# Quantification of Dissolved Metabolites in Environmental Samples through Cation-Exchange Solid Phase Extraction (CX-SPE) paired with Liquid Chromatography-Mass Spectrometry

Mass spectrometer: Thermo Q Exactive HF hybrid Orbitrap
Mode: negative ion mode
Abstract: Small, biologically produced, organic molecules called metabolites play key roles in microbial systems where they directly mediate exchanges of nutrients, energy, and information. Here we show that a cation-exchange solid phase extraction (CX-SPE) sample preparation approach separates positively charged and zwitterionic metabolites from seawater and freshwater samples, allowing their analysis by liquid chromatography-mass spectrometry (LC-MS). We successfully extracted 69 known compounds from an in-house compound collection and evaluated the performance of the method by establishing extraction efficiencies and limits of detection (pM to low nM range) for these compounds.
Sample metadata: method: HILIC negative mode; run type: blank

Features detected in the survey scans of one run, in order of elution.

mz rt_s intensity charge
212.131 606 7.7e4 -
203.031 607 4.5e4 -
214.081 608 2.4e5 -
141.000 608 1.6e5 -
227.099 608 5.3e4 -
177.495 608 4.7e4 -
128.034 609 6.9e4 -
215.056 609 5.8e4 -
94.997 609 5.6e4 -
233.155 609 4.9e4 -
251.995 609 4.8e4 -
118.050 610 7.6e4 -
212.134 610 5.9e4 -
157.086 610 4.4e4 -
123.901 611 1.8e5 -
61.003 611 9.7e4 -
163.040 613 6.7e4 -
61.027 613 6.1e4 -
154.087 613 4.6e4 -
61.017 614 8.5e4 -
122.024 614 4.8e4 -
166.014 614 3.1e5 1
207.030 614 2.1e5 -
61.998 614 7.5e4 -
346.873 614 7.2e4 -
339.201 614 5.9e4 -
147.044 615 8.2e4 -
153.981 615 4.9e4 -
109.051 615 4.9e4 -
95.984 615 4.5e4 -
66.009 616 2.7e5 -
90.009 616 2.3e5 -
190.073 616 1.4e5 -
137.035 616 1.1e5 -
119.024 616 9.9e4 -
150.030 616 9.2e4 -
69.008 616 9.0e4 -
191.035 616 6.7e4 -
211.074 616 6.1e4 -
79.029 616 5.6e4 -
94.004 616 5.1e4 -
176.057 616 4.4e4 -
137.046 616 4.3e4 -
115.029 617 5.5e4 -
199.074 617 5.0e4 -
114.935 618 1.5e5 -
179.997 619 1.0e5 -
213.010 619 6.7e4 -
177.981 621 1.9e5 -
339.121 621 6.3e4 -
214.080 622 2.1e5 -
127.025 622 6.7e4 -
97.971 622 5.6e4 -
129.035 622 5.4e4 -
130.028 623 8.7e4 -
202.499 623 5.0e4 -
199.062 623 4.8e4 -
139.006 627 2.3e5 -
61.116 627 1.6e5 -
141.000 628 1.3e5 -
221.024 628 1.1e5 -
61.017 631 5.7e4 -
122.002 631 4.5e4 -
161.083 631 1.2e5 -
242.105 631 6.6e4 -
142.040 631 6.6e4 -
224.094 631 6.5e4 -
155.036 631 6.3e4 -
115.029 631 6.3e4 -
257.116 631 5.8e4 -
172.071 631 5.8e4 -
251.106 631 5.6e4 -
199.062 631 5.6e4 -
176.046 631 5.4e4 -
182.021 631 4.6e4 -
147.056 631 4.3e4 -
195.030 632 7.7e4 -
154.062 633 7.8e4 -
243.100 633 6.6e4 -
205.073 633 5.9e4 -
113.023 633 4.6e4 -
116.024 634 1.3e5 -
160.062 634 8.1e4 -
196.064 634 7.7e4 -
61.027 634 6.0e4 -
94.963 634 5.2e4 -
137.046 634 4.9e4 -
157.012 634 4.5e4 -
201.089 634 4.3e4 -
61.001 636 3.4e5 -
223.003 636 1.4e5 -
167.053 636 8.9e4 -
227.105 636 5.0e4 -
257.240 636 4.2e4 -
165.040 637 1.0e5 -
94.004 637 7.5e4 -
212.133 637 6.2e4 -
132.020 637 5.0e4 -
153.030 637 4.4e4 -
119.061 638 9.4e4 -
219.089 638 4.1e4 -
217.072 640 4.7e4 -
227.093 641 6.0e4 -
337.907 642 1.4e5 -
233.155 642 4.2e4 -
155.009 643 5.5e4 -
61.027 644 6.0e4 -
61.116 646 1.7e5 -
225.999 646 1.4e5 -
174.078 646 7.4e4 -
94.962 646 5.4e4 -
149.054 646 5.1e4 -
179.035 646 4.7e4 -
112.040 647 5.8e4 -
227.105 647 5.6e4 -
210.079 648 9.2e4 -
212.131 648 7.4e4 -
400.869 648 4.4e4 -
180.926 648 4.2e4 -
89.013 649 1.1e5 -
164.082 649 9.0e4 -
156.056 649 7.7e4 -
135.044 649 5.9e4 -
182.047 649 5.4e4 -
162.030 649 5.2e4 -
170.046 649 4.5e4 -
90.009 650 2.2e5 -
149.046 650 2.1e5 -
96.056 650 1.5e5 -
125.035 650 1.5e5 -
94.029 650 1.5e5 -
93.008 650 1.4e5 -
202.074 650 1.4e5 -
114.935 650 1.2e5 -
87.008 650 1.1e5 -
152.046 650 1.1e5 -
164.046 650 9.6e4 -
158.047 650 8.4e4 -
169.052 650 6.2e4 -
237.090 650 5.8e4 -
94.997 650 5.3e4 -
199.074 650 5.0e4 -
158.035 650 4.9e4 -
66.009 651 3.3e5 -
67.029 651 1.2e5 -
69.008 651 1.1e5 -
146.055 651 6.7e4 -
255.101 651 6.7e4 -
92.033 651 5.8e4 -
108.045 651 4.4e4 -
88.039 652 5.4e4 -
61.116 653 1.7e5 -
61.017 654 8.1e4 -
211.036 654 5.6e4 -
173.035 654 5.0e4 -
99.044 655 2.5e5 -
61.001 656 1.8e5 -
312.012 656 1.3e5 -
377.984 657 7.7e4 -
310.878 657 4.3e4 -
167.053 659 6.9e4 -
79.029 659 6.2e4 -
157.012 660 5.8e4 -
214.081 661 2.1e5 -
199.007 662 5.4e4 -
256.915 663 4.5e4 -
114.935 664 1.1e5 -
61.027 664 6.3e4 -
207.992 665 2.3e5 -
229.018 666 2.2e5 -
190.991 666 7.5e4 -
184.020 666 5.9e4 -
400.869 666 4.9e4 -
159.004 666 4.8e4 -
114.004 667 1.6e5 -
125.899 667 9.2e4 -
193.014 667 4.8e4 -
92.927 667 4.5e4 -
200.986 669 1.0e5 -
61.027 669 5.7e4 -
237.090 669 4.8e4 -
90.009 671 2.2e5 -
117.928 671 5.7e4 -
203.489 672 6.9e4 -
212.018 672 6.9e4 -
216.089 675 9.1e4 -
61.027 675 7.0e4 -
158.072 675 6.9e4 -
200.057 675 6.6e4 -
169.052 675 5.2e4 -
215.094 675 4.5e4 -
108.019 676 1.7e5 -
119.061 676 9.7e4 -
135.067 676 7.7e4 -
110.043 676 6.9e4 -
158.035 676 5.0e4 -
243.100 676 4.5e4 -
229.084 677 4.6e4 -
180.030 678 5.8e4 -
114.935 680 1.2e5 -
108.995 680 4.4e4 -
84.990 680 4.4e4 -
272.884 681 7.2e4 -
215.997 681 5.1e4 -
76.987 681 4.6e4 -
126.030 681 4.4e4 -
99.019 682 1.9e5 -
268.902 682 5.8e4 -
170.046 682 4.7e4 -
395.006 682 4.4e4 -
140.985 683 6.5e4 -
94.963 683 5.5e4 -
94.740 683 4.2e4 -
352.045 684 2.1e5 1
209.934 684 7.2e4 -
117.928 684 5.0e4 -
257.013 685 1.1e5 -
94.996 685 7.9e4 -
287.912 685 6.7e4 -
199.073 685 5.2e4 -
241.085 685 4.7e4 -
172.071 685 4.1e4 -
77.969 686 3.5e5 -
194.906 686 3.5e5 -
235.954 686 1.5e5 -
136.936 686 1.1e5 -
95.984 686 7.7e4 -
195.906 686 7.7e4 -
179.057 686 7.2e4 -
138.019 687 2.1e5 -
373.024 687 1.4e5 -
61.027 687 6.6e4 -
233.924 688 2.8e5 -
156.944 688 2.5e5 -
139.006 688 2.2e5 -
288.910 688 1.8e5 -
116.024 688 1.1e5 -
267.073 688 9.0e4 -
61.036 688 8.4e4 -
196.002 688 7.6e4 -
216.922 688 6.2e4 -
227.093 688 6.2e4 -
204.089 688 5.6e4 -
176.929 688 5.3e4 -
258.922 688 4.9e4 -
218.963 688 4.3e4 -
96.984 689 3.6e5 -
292.892 689 3.1e5 -
78.966 689 3.1e5 -
122.035 689 2.8e5 -
194.940 689 2.6e5 -
234.922 689 2.1e5 -
313.932 689 1.1e5 -
69.008 689 9.0e4 -
134.972 689 8.4e4 -
300.905 689 8.1e4 -
370.870 689 7.7e4 -
293.892 689 6.9e4 -
364.890 689 6.1e4 -
294.889 689 6.1e4 -
139.032 689 5.4e4 -
180.078 689 4.9e4 -
79.029 689 4.8e4 -
151.051 689 4.3e4 -
114.935 690 1.3e5 -
61.998 690 8.0e4 -
350.045 690 6.6e4 -
61.001 692 2.8e5 -
227.097 692 5.7e4 -
312.900 692 5.4e4 -
78.973 694 5.5e4 -
104.034 695 6.0e4 -
61.017 696 1.2e5 -
146.045 697 6.9e4 -
234.933 702 9.6e4 -
66.009 704 2.5e5 -
92.050 704 1.5e5 -
127.051 704 7.8e4 -
93.020 704 4.8e4 -
82.960 704 4.7e4 -
115.014 704 4.6e4 -
164.035 704 4.6e4 -
76.987 705 4.8e4 -
136.991 705 4.5e4 -
76.003 705 5.9e4 -
61.027 705 5.5e4 -
94.040 705 4.4e4 -
122.071 705 4.4e4 -
201.078 707 9.5e4 -
212.132 707 7.1e4 -
148.062 707 5.3e4 -
84.044 707 4.5e4 -
161.045 708 1.7e5 -
158.036 708 4.6e4 -
124.001 709 5.2e4 -
118.951 709 4.7e4 -
112.998 712 7.8e4 -
212.018 712 7.4e4 -
61.027 712 6.7e4 -
195.030 712 6.3e4 -
61.001 713 2.7e5 -
104.024 713 5.5e4 -
175.954 713 4.2e4 -
80.011 714 2.7e5 -
214.080 714 2.3e5 -
61.116 714 1.7e5 -
212.134 714 7.4e4 -
92.927 716 4.8e4 -
272.884 716 4.5e4 -
195.906 716 4.2e4 -
141.000 717 1.4e5 -
341.110 717 9.7e4 -
94.004 717 5.3e4 -
267.073 717 4.4e4 -
198.954 717 4.2e4 -
108.019 718 1.7e5 -
212.131 718 7.2e4 -
199.074 718 4.6e4 -
180.078 718 4.3e4 -
142.040 721 5.1e4 -
157.012 721 4.6e4 -
117.928 721 4.1e4 -
141.000 722 1.2e5 -
76.003 722 7.2e4 -
207.992 722 7.1e4 -
137.046 722 5.3e4 -
203.056 722 4.9e4 -
151.051 722 4.6e4 -
428.851 722 4.3e4 -
74.961 722 4.2e4 -
93.045 722 4.2e4 -
139.006 726 1.8e5 -
84.027 727 4.4e4 -
227.099 728 5.5e4 -
114.935 729 1.1e5 -
200.094 729 9.1e4 -
255.100 729 5.1e4 -
117.045 729 4.6e4 -
132.029 730 1.4e5 -
322.887 730 8.4e4 -
256.915 730 6.3e4 -
212.020 730 6.1e4 -
61.027 730 5.4e4 -
243.100 730 4.9e4 -
182.931 731 4.2e4 -
200.057 732 4.8e4 -
155.036 732 4.7e4 -
217.073 732 4.2e4 -
137.024 732 4.1e4 -
66.009 733 1.8e5 -
184.020 733 7.2e4 -
61.036 733 5.5e4 -
196.949 734 7.0e4 -
114.004 735 2.0e5 -
132.867 735 1.0e5 -
134.864 735 6.4e4 -
199.018 736 1.3e5 -
79.956 736 1.2e5 -
113.966 737 1.1e5 -
61.998 739 7.0e4 -
159.030 741 7.3e4 -
329.125 741 5.5e4 -
78.958 741 4.9e4 -
181.014 742 3.0e5 1
193.014 742 8.7e4 -
61.027 742 7.1e4 -
110.071 742 4.5e4 -
114.935 743 9.5e4 -
216.981 743 4.4e4 -
189.041 744 6.6e4 -
406.869 744 4.8e4 -
166.014 749 5.6e4 -
113.023 749 4.6e4 -
210.060 751 1.5e5 -
141.000 751 1.4e5 -
157.086 751 4.2e4 -
61.036 752 6.2e4 -
246.898 752 4.6e4 -
114.935 753 9.0e4 -
212.018 753 7.4e4 -
65.997 754 1.5e5 -
121.040 754 1.3e5 -
122.024 754 5.6e4 -
61.027 754 5.5e4 -
174.078 754 5.4e4 -
90.009 755 2.4e5 -
66.009 755 1.9e5 -
69.008 755 7.0e4 -
242.105 755 5.8e4 -
200.058 755 5.3e4 -
132.020 755 4.7e4 -
199.074 755 4.7e4 -
180.078 755 4.3e4 -
149.054 755 4.1e4 -
242.997 756 4.7e4 -
214.080 757 2.2e5 -
76.003 757 6.0e4 -
76.987 757 4.8e4 -
172.062 758 1.5e5 -
160.051 758 1.2e5 -
